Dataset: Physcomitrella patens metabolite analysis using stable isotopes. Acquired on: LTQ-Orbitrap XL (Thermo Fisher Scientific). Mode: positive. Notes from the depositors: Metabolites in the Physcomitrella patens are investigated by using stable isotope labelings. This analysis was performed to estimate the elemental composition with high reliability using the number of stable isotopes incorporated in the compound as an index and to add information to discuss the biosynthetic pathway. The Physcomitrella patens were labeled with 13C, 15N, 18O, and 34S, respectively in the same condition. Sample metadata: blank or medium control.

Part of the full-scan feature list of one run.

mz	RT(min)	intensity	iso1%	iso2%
586.395	51.92	9.5e3	-	-
468.405	51.92	9.5e3	-	-
646.489	51.92	9.3e3	-	-
660.468	51.92	9.0e3	-	-
634.416	51.92	8.8e3	-	-
462.234	51.92	8.7e3	-	-
554.317	51.92	8.7e3	-	-
348.238	51.92	7.5e3	-	-
590.317	51.92	7.0e3	-	-
743.192	51.96	1.1e4	-	-
420.350	51.96	9.4e3	-	-
542.317	51.96	7.6e3	-	-
726.588	52.01	1.1e4	-	-
624.359	52.01	1.0e4	-	-
528.302	52.01	1.0e4	-	-
560.306	52.01	9.9e3	-	-
632.364	52.01	9.5e3	-	-
604.442	52.01	9.5e3	-	-
588.338	52.01	9.4e3	-	-
664.390	52.01	8.6e3	-	-
889.233	52.01	7.9e3	-	-
732.526	52.01	7.8e3	-	-
662.411	52.01	7.2e3	-	-
817.211	52.01	7.0e3	-	-
188.632	52.01	7.0e3	-	-
438.379	52.05	1.3e4	-	-
512.307	52.05	1.2e4	-	-
614.484	52.05	1.2e4	-	-
646.380	52.05	1.0e4	-	-
155.107	52.05	1.0e4	-	-
1047.902	52.05	9.1e3	-	-
555.175	52.05	7.1e3	-	-
1251.150	52.05	7.0e3	-	-
572.343	52.05	6.2e3	-	-
530.296	52.10	8.2e3	-	-
325.077	52.14	7.3e3	-	-
355.322	52.18	7.5e3	-	-
1250.147	52.23	6.6e3	-	-
494.260	52.27	8.6e3	-	-
396.223	52.27	7.9e3	-	-
645.584	52.27	7.3e3	-	-
457.205	52.27	6.6e3	-	-
582.473	52.27	6.4e3	-	-
1002.285	52.27	6.2e3	-	-
688.198	52.32	8.9e3	-	-
464.322	52.32	7.6e3	-	-
654.576	52.36	1.0e4	-	-
405.264	52.41	9.8e3	-	-
688.500	52.45	1.2e4	-	-
436.306	52.45	9.9e3	-	-
428.249	52.45	7.6e3	-	-
169.086	52.49	9.3e3	-	-
556.276	52.54	1.3e4	-	-
568.333	52.54	1.3e4	-	-
524.343	52.54	1.2e4	-	-
620.401	52.54	1.2e4	-	-
544.348	52.54	1.1e4	-	-
686.557	52.54	1.1e4	-	-
610.343	52.54	8.7e3	-	-
570.400	52.54	8.2e3	-	-
145.985	52.54	8.0e3	-	-
376.197	52.54	7.5e3	-	-
740.604	52.54	7.2e3	-	-
462.234	52.54	6.8e3	-	-
770.578	52.54	6.7e3	-	-
684.577	52.58	1.4e4	-	-
516.317	52.58	1.4e4	-	-
436.291	52.58	1.4e4	-	-
590.426	52.58	1.4e4	-	-
574.359	52.58	1.4e4	-	-
456.368	52.58	1.3e4	-	-
588.411	52.58	1.3e4	-	-
402.285	52.58	1.3e4	-	-
574.431	52.58	1.3e4	-	-
592.333	52.58	1.3e4	-	-
508.348	52.58	1.3e4	-	-
528.390	52.58	1.3e4	-	-
530.369	52.58	1.3e4	-	-
544.385	52.58	1.3e4	-	-
622.343	52.58	1.2e4	-	-
564.302	52.58	1.2e4	-	-
530.442	52.58	1.2e4	-	-
526.483	52.58	1.2e4	-	-
1075.306	52.58	1.2e4	-	-
714.552	52.58	1.2e4	-	-
566.354	52.58	1.2e4	-	-
590.390	52.58	1.2e4	-	-
602.499	52.58	1.2e4	-	-
624.556	52.58	1.2e4	-	-
728.531	52.58	1.2e4	-	-
1148.325	52.58	1.2e4	-	-
751.516	52.58	1.1e4	-	-
674.520	52.58	1.1e4	-	-
552.302	52.58	1.1e4	-	-
564.374	52.58	1.1e4	-	-
786.573	52.58	1.1e4	-	-
596.525	52.58	1.1e4	-	-
480.317	52.58	1.1e4	-	-
622.380	52.58	1.1e4	-	-
484.275	52.58	1.1e4	-	-
